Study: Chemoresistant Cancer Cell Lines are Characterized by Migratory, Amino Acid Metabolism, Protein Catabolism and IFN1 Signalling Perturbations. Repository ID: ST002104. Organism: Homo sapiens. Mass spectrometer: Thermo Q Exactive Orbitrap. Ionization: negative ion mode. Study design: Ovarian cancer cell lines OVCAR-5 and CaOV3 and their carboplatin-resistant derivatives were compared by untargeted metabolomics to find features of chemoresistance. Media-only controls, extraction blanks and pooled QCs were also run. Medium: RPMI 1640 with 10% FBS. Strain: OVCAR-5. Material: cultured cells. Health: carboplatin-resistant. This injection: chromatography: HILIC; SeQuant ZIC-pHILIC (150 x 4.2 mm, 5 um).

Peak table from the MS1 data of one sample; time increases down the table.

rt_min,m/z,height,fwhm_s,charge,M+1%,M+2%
27.40,179.0708,2.5e5,18,-,-,-
27.40,220.1699,2.4e5,11,-,-,-
27.42,738.5114,7.6e5,26,-,-,-
27.42,143.1074,3.8e5,24,-,-,-
27.42,618.3891,3.7e5,31,-,-,-
27.42,214.1890,3.7e5,22,-,-,-
27.42,239.0668,3.6e5,27,-,-,-
27.42,295.2636,3.2e5,26,-,-,-
27.42,220.1344,2.8e5,15,-,-,-
27.42,207.0117,2.7e5,22,-,-,-
27.43,329.2874,3.7e5,19,-,-,-
27.43,271.1658,3.4e5,24,-,-,-
27.43,233.1541,3.0e5,26,-,-,-
27.43,118.0088,2.7e5,26,-,-,-
27.45,270.2515,4.0e5,26,-,-,-
27.46,287.1608,7.7e5,30,-,-,-
27.46,144.0483,6.2e5,15,-,-,-
27.46,243.1959,5.4e5,25,-,-,-
27.46,239.2011,4.4e5,26,-,-,-
27.46,966.6657,3.2e5,25,-,-,-
27.46,135.9448,3.2e5,37,-,-,-
27.46,236.1734,3.1e5,33,-,-,-
27.46,760.4801,2.3e5,5,-,-,-
27.48,381.2024,2.2e6,34,1,25,-
27.48,242.2202,1.0e6,22,-,-,-
27.48,266.1506,8.7e5,25,-,-,-
27.48,451.3029,6.1e5,10,-,-,-
27.48,212.0746,4.1e5,19,-,-,-
27.48,662.4148,3.9e5,24,-,-,-
27.48,297.1523,3.6e5,19,-,-,-
27.48,888.5829,3.3e5,27,1,70,-
27.48,263.1341,3.0e5,19,-,-,-
27.48,205.1594,2.5e5,27,-,-,-
27.49,353.1994,2.3e6,24,-,-,-
27.49,512.3439,1.4e6,32,-,-,-
27.49,489.3020,1.2e6,19,1,27,-
27.49,279.2323,6.0e5,25,-,-,-
27.51,271.2274,7.8e5,28,1,22,-
27.51,261.1370,7.4e5,17,-,-,-
27.51,250.1444,7.3e5,26,-,-,-
